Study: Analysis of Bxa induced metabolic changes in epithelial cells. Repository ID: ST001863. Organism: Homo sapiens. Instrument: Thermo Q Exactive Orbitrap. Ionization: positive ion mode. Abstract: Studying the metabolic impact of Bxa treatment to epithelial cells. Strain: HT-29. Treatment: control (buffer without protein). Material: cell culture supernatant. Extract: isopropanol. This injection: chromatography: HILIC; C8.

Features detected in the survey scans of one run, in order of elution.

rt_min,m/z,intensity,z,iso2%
4.47,309.100,2.3e4,-,-
4.47,77.281,5.3e4,-,-
4.47,341.046,4.2e4,-,-
4.47,618.250,3.7e4,-,-
4.47,275.139,3.3e4,-,-
4.47,346.088,2.9e4,-,-
4.47,659.514,2.1e4,-,-
4.48,198.185,2.0e5,-,-
4.48,615.231,1.3e5,-,-
4.48,288.281,3.2e4,-,-
4.48,77.282,5.4e4,-,-
4.48,198.097,2.8e4,-,-
4.48,347.083,2.2e4,-,-
4.49,376.110,3.2e4,1,-
4.49,310.140,2.5e4,-,-
4.50,345.085,1.7e5,-,-
4.50,617.247,9.6e4,-,-
4.50,322.122,5.2e4,-,-
4.50,616.234,4.3e4,-,-
4.50,310.140,2.9e4,-,-
4.50,288.298,2.7e4,-,-
4.50,230.141,1.3e5,-,-
4.50,177.102,1.1e5,-,-
4.50,658.511,4.6e4,-,-
4.50,404.141,3.1e4,1,43
4.50,370.180,2.2e4,-,-
4.50,321.091,2.2e4,-,-
4.50,91.055,2.0e4,-,-
4.51,288.280,3.7e4,-,-
4.51,644.495,3.4e4,-,-
4.51,233.092,7.0e4,-,-
4.51,332.112,4.4e4,-,-
4.52,178.086,1.4e5,-,-
4.52,196.170,1.4e5,-,-
4.52,344.091,8.7e4,-,-
4.52,174.058,6.9e4,-,-
4.52,203.053,6.4e4,-,-
4.52,128.053,4.1e4,-,-
4.52,89.507,2.7e4,-,-
4.52,347.104,2.5e4,-,-
4.52,246.160,2.4e4,-,-
4.52,310.823,2.0e4,-,-
4.52,341.117,5.0e4,1,-
4.52,173.454,2.2e4,-,-
4.53,194.070,4.3e4,-,-
4.53,311.549,4.0e4,-,-
4.54,309.116,1.7e5,-,-
4.54,309.118,1.4e5,-,-
4.54,362.083,2.9e4,-,-
4.55,325.113,7.9e4,1,-
4.55,288.299,4.1e4,-,-
4.55,312.134,2.4e4,-,-
4.55,279.116,8.1e4,-,-
4.55,510.137,3.1e4,-,-
4.56,550.629,1.2e5,1,6
4.56,652.516,2.9e4,-,-
4.56,173.453,2.2e4,-,-
4.56,309.138,1.3e5,1,-
4.56,522.598,2.2e4,-,-
4.57,235.108,2.2e4,-,-
4.57,196.067,3.6e4,-,-
4.58,150.055,2.1e5,-,-
4.58,158.027,1.2e5,-,-
4.58,323.097,3.3e4,-,-
4.58,309.148,2.4e4,-,-
4.58,89.507,2.3e4,-,-
4.59,196.170,1.2e5,-,-
4.59,182.081,5.4e4,1,-
4.61,288.280,5.3e4,-,-
4.61,198.185,2.0e5,-,-
4.61,158.027,1.2e5,-,-
4.62,130.159,1.3e5,-,-
4.62,310.126,6.5e4,-,-
4.62,325.113,4.9e4,-,-
4.62,309.139,9.4e4,-,-
4.62,288.299,6.0e4,1,-
4.62,323.119,3.2e4,-,-
4.62,316.332,2.6e4,-,-
4.62,137.046,2.4e4,-,-
4.63,325.113,3.4e4,-,-
4.63,194.070,3.4e4,-,-
4.64,174.055,1.4e5,-,-
4.64,420.348,4.0e4,-,-
4.67,392.316,9.8e4,1,-
4.67,186.222,5.3e4,1,-
4.68,130.159,1.8e5,-,-
4.68,688.521,2.4e4,-,-
4.68,323.118,2.1e4,-,-
4.68,288.299,8.3e4,1,-
4.68,276.075,7.2e4,-,-
4.68,290.123,5.2e4,1,-
4.68,316.332,3.4e4,-,-
4.68,702.537,3.2e4,-,-
4.68,344.353,2.2e4,-,-
4.69,344.316,3.2e4,1,-
4.69,396.196,3.2e4,-,-
4.69,334.311,2.2e4,1,-
4.69,130.159,1.7e5,1,-
4.69,239.149,1.6e5,1,-
4.69,314.306,4.2e4,1,-
4.69,309.118,3.8e4,-,-
4.70,286.274,1.1e5,1,16
4.70,318.328,8.9e4,-,-
4.70,256.176,2.7e4,-,-
4.71,260.165,4.8e4,1,19
4.71,284.331,2.5e4,-,-
4.72,130.159,1.7e5,1,-
4.72,272.295,8.9e4,1,-
4.72,374.327,3.7e4,1,-
4.72,304.285,3.2e4,1,-
4.72,302.269,2.2e4,1,-
4.72,72.073,2.0e4,-,-
4.72,402.358,1.9e4,1,-
4.72,258.279,2.3e4,-,-
4.72,72.072,2.2e4,-,-
4.73,225.160,3.9e4,-,-
4.73,280.191,3.8e4,1,-
4.73,360.348,2.7e4,1,-
4.73,332.316,7.0e4,-,-
4.74,145.049,4.2e4,-,-
4.74,198.185,1.9e5,-,-
4.76,199.101,8.2e4,-,-
4.76,122.096,7.3e4,-,-
4.76,144.065,4.6e4,-,-
4.76,288.280,6.4e4,-,-
4.77,288.282,4.4e4,-,-
4.77,251.047,2.2e4,-,-
4.80,211.108,5.5e4,1,-
4.81,381.254,2.4e4,1,-
4.82,203.081,1.1e5,-,-
4.82,163.060,5.9e4,-,-
4.84,435.058,2.0e4,1,38
4.84,378.161,1.3e5,-,-
4.85,144.066,1.3e5,-,-
4.85,127.039,8.8e4,-,-
4.85,97.028,7.8e4,-,-
4.85,109.028,2.6e4,-,-
4.85,85.028,8.0e4,-,-
4.85,162.076,5.8e4,-,-
4.86,130.050,7.8e4,1,-
4.86,517.331,1.7e5,1,4
4.86,464.283,1.0e5,1,-
4.86,482.294,5.7e4,1,-
4.86,354.945,4.1e4,-,-
4.86,126.022,3.4e4,-,-
4.87,203.081,1.1e5,-,-
4.87,500.305,1.1e5,1,-
4.87,168.033,3.0e4,-,-
4.87,482.267,2.8e4,1,-
4.88,354.080,4.9e4,1,-
4.88,141.959,6.7e4,-,-
4.88,356.942,3.8e4,-,-
4.89,145.050,1.3e5,-,-
4.89,151.061,5.3e4,-,-
4.89,306.991,9.5e4,-,-
4.89,203.931,5.5e4,-,-
4.89,342.968,5.0e4,1,69
4.89,308.988,3.3e4,-,-
4.89,446.028,3.2e4,-,-
4.89,283.104,3.0e4,-,-
4.89,283.975,2.7e4,-,-
4.90,410.051,9.9e4,1,5
4.90,275.993,5.6e4,-,-
4.90,229.988,4.1e4,-,-
4.90,205.928,3.6e4,-,-
4.90,309.116,2.7e4,-,-
4.90,325.113,3.0e4,-,-
4.90,360.150,2.6e4,-,-
4.91,144.066,1.9e5,-,-
4.92,203.081,1.1e5,-,-
4.92,533.326,7.4e4,1,-
4.92,155.974,2.2e4,-,-
4.92,321.999,2.0e4,-,-
4.93,204.087,3.5e4,-,-
4.93,234.990,2.2e4,-,-
4.93,150.020,2.2e4,-,-
4.93,271.093,5.4e4,1,-
4.93,280.996,3.6e4,-,-
4.93,312.803,2.1e4,-,-
4.94,89.507,1.9e5,-,-
4.94,98.512,4.8e4,-,-
4.94,154.990,3.9e4,-,-
4.94,233.956,2.7e4,-,-
4.95,351.101,5.4e4,-,-
4.95,217.082,3.6e4,-,-
4.95,309.118,2.4e4,-,-
4.95,221.941,2.0e4,-,-
4.96,669.205,2.6e4,1,-
4.96,216.085,1.1e5,-,-
4.96,243.134,9.0e4,1,-
4.96,174.957,2.1e4,-,-
4.97,189.087,2.0e4,-,-
4.97,309.135,2.5e4,-,-
4.99,627.535,2.9e4,1,-
5.00,320.134,4.7e4,1,-
5.00,776.573,2.6e4,1,-
5.00,102.128,8.0e4,-,-
5.00,309.118,2.6e4,-,-
5.01,100.076,4.3e4,-,-
5.01,309.116,3.3e4,-,-
5.02,265.103,2.4e4,-,-
5.04,141.000,7.0e4,-,-
5.04,309.137,3.3e4,-,-
5.04,643.226,3.1e4,1,-
5.05,368.164,4.7e4,1,-
5.06,172.956,1.8e5,-,-
5.06,352.064,2.5e4,-,-
5.07,515.170,2.5e4,1,-
5.08,152.057,1.2e5,1,-
5.08,466.176,8.3e4,1,-
5.08,381.112,8.1e4,-,-
5.08,500.152,4.3e4,-,-
5.08,195.123,3.4e4,-,-
5.08,449.149,2.6e4,1,-
5.08,223.081,2.0e4,-,-
5.08,426.170,2.0e4,-,-
5.09,216.085,1.2e5,1,-
5.10,268.104,1.9e5,-,-
5.10,118.065,9.1e4,-,-
5.10,320.161,7.4e4,1,-
5.10,310.126,2.5e4,-,-
5.11,309.117,3.0e4,-,-
5.11,527.435,1.9e4,-,-
5.12,570.458,4.3e4,-,-
5.12,309.137,2.4e4,-,-
5.12,213.960,2.4e4,-,-
5.12,209.102,2.4e4,-,-
5.12,540.447,2.3e4,-,-
5.12,403.094,1.9e4,-,-
5.14,483.377,3.9e4,2,-
5.16,438.379,4.8e4,-,-
5.16,512.416,2.9e4,-,-
5.17,300.202,1.9e5,1,-
5.17,283.175,1.3e5,-,-
5.17,370.180,1.9e4,-,-
5.18,166.072,1.1e5,1,-
5.18,184.060,2.9e4,-,-
5.18,229.118,2.5e4,-,-
5.19,263.074,2.0e5,-,-
5.19,436.228,2.6e4,1,-
5.19,309.116,2.3e4,-,-
5.19,366.080,2.1e4,-,-
5.20,260.113,4.9e4,-,-
5.20,469.361,2.1e4,2,-
5.20,284.179,2.0e4,-,-
5.20,556.442,2.6e4,-,-
5.21,280.150,3.3e4,-,-
5.21,204.087,2.7e4,-,-
5.21,391.285,3.0e4,-,-
5.22,548.504,3.7e4,-,-
5.22,458.322,3.0e4,2,-
5.22,107.070,2.0e4,-,-
5.22,307.027,1.9e4,-,-
5.23,257.075,1.7e5,-,-
5.23,239.149,4.7e4,-,-
5.23,212.074,3.9e4,-,-
5.23,482.406,6.2e4,-,-
5.23,309.137,2.2e4,-,-
5.23,187.079,2.0e4,-,-
5.24,368.095,7.8e4,1,-
5.24,468.390,3.2e4,-,-
5.24,663.454,2.3e4,-,-
5.25,228.196,1.5e5,-,-
5.25,383.116,8.0e4,-,-
5.25,384.115,7.8e4,-,-
5.25,233.063,6.0e4,1,-
5.25,244.191,3.7e4,-,-
5.25,496.421,2.4e4,1,-
5.25,250.988,9.3e4,-,-
5.25,260.074,2.1e4,-,-
5.26,265.004,2.6e4,-,-
5.26,374.171,2.4e4,-,-
5.26,394.353,1.9e4,-,-
5.27,466.317,5.8e4,-,-
5.27,125.071,2.2e4,-,-
5.28,271.093,5.6e4,1,-
5.28,226.180,3.6e4,-,-
5.29,128.071,3.0e4,-,-
5.29,257.113,2.0e5,1,-
5.29,163.133,1.1e5,-,-
5.29,210.058,1.9e4,-,-
5.30,338.212,6.7e4,1,-
5.30,288.119,2.9e4,-,-
5.30,123.100,2.7e4,-,-
5.30,212.103,2.0e4,-,-
5.31,399.251,7.8e4,-,-
5.31,505.390,6.9e4,2,-
5.31,550.629,4.9e4,1,-
5.31,448.338,4.2e4,2,-
5.31,236.055,3.0e4,-,-
5.31,402.243,2.2e4,1,-
5.31,576.535,6.6e4,1,-
5.31,203.103,2.2e4,-,-
5.32,204.056,4.6e4,1,-
5.32,227.175,2.5e4,-,-
5.34,441.832,2.0e4,-,-
5.35,282.099,5.0e4,-,-
5.35,147.076,3.2e4,-,-
5.35,80.948,2.0e4,-,-
5.35,709.515,1.9e4,-,-
5.36,205.068,1.6e5,-,-
5.36,159.969,1.5e5,-,-
5.36,131.930,1.1e5,-,-
5.36,174.953,1.0e5,-,-
5.36,223.988,6.3e4,-,-
5.36,98.512,6.0e4,-,-
5.36,287.889,5.8e4,-,-
5.36,149.940,4.6e4,-,-
5.36,441.330,3.9e4,-,-
5.36,139.963,3.7e4,-,-
5.36,140.962,3.2e4,-,-
5.36,133.927,3.2e4,-,-
5.36,200.972,3.0e4,-,-
5.36,328.892,2.7e4,-,-
5.36,77.999,2.6e4,-,-
5.36,97.969,2.6e4,-,-
5.36,186.981,2.5e4,-,-
5.36,138.995,2.3e4,-,-
5.37,491.374,3.5e4,-,-
5.37,204.087,3.3e4,-,-
5.37,424.364,2.6e4,-,-
5.37,310.101,2.0e4,-,-
5.38,303.078,5.3e4,1,-
5.38,708.512,3.5e4,-,-
5.38,229.199,2.3e4,-,-
5.38,144.102,2.0e4,-,-
5.39,331.109,1.1e5,1,-
5.39,165.113,4.5e4,-,-
5.39,392.146,2.0e4,-,-
5.39,480.335,3.2e4,2,-
5.40,515.170,1.9e4,-,-
5.40,273.254,2.5e4,-,-
5.41,204.087,5.6e4,1,-
5.41,277.118,4.3e4,1,-
5.41,123.080,2.1e4,-,-
5.41,205.062,3.9e4,-,-
5.42,245.074,8.2e4,1,-
5.42,245.948,3.6e4,-,-
5.44,550.629,3.4e4,1,-
5.45,426.159,2.4e4,-,-
5.45,221.042,2.8e4,-,-
5.45,274.983,2.4e4,-,-
5.46,312.130,9.8e4,1,-
5.47,527.403,7.3e4,2,-
5.47,334.112,2.8e4,-,-
5.47,183.086,2.5e4,-,-
5.47,428.259,2.2e4,1,-
5.48,207.072,7.6e4,-,-
5.49,189.094,1.6e5,-,-
5.49,205.074,4.8e4,-,-
5.49,387.148,4.0e4,-,-
5.49,394.274,2.1e4,1,-
5.49,155.054,3.6e4,-,-
5.49,470.351,2.5e4,-,-
5.50,451.157,3.0e4,-,-
5.51,454.184,8.2e4,1,-
5.51,112.050,4.5e4,-,-
5.51,293.113,2.0e4,-,-
5.52,248.064,1.5e5,1,-
5.53,204.087,9.4e4,-,-
5.53,222.097,5.9e4,1,-
5.53,260.053,1.9e4,-,-
5.54,344.228,1.5e5,-,-
5.54,283.011,1.0e5,-,-
5.54,380.165,1.0e5,1,-
5.54,272.982,8.5e4,-,-
5.54,513.388,3.5e4,2,-
5.54,213.960,3.0e4,-,-
5.54,463.343,3.1e4,2,-
5.55,267.155,4.0e4,-,-
5.55,752.559,2.2e4,1,-
5.55,186.076,4.0e4,-,-
5.55,748.528,2.8e4,1,-
5.55,327.202,2.7e4,-,-
5.55,502.349,2.7e4,2,-
5.56,345.232,2.1e4,-,-
5.56,296.046,3.9e4,-,-
5.56,750.543,2.4e4,1,-
5.57,420.200,9.5e4,1,-
5.58,245.161,4.3e4,-,-
5.58,652.515,4.1e4,1,-
5.58,724.528,3.5e4,1,-
5.58,443.175,3.0e4,-,-
5.58,206.111,2.8e4,-,-
5.58,276.108,2.4e4,-,-
5.59,242.284,1.6e5,1,-
5.59,155.081,4.6e4,-,-
5.59,479.140,1.9e4,-,-
5.59,421.181,8.7e4,-,-
5.59,394.180,7.9e4,1,-
5.59,404.164,4.9e4,1,-
5.59,768.554,4.9e4,1,-
5.59,446.296,2.1e4,-,-
5.60,238.059,7.5e4,1,10
5.60,280.044,4.4e4,-,-
5.60,223.082,3.1e4,-,-
5.60,298.090,2.4e4,-,-
5.61,353.084,8.1e4,-,-
5.61,392.316,4.8e4,1,-
5.62,136.062,1.4e5,1,-
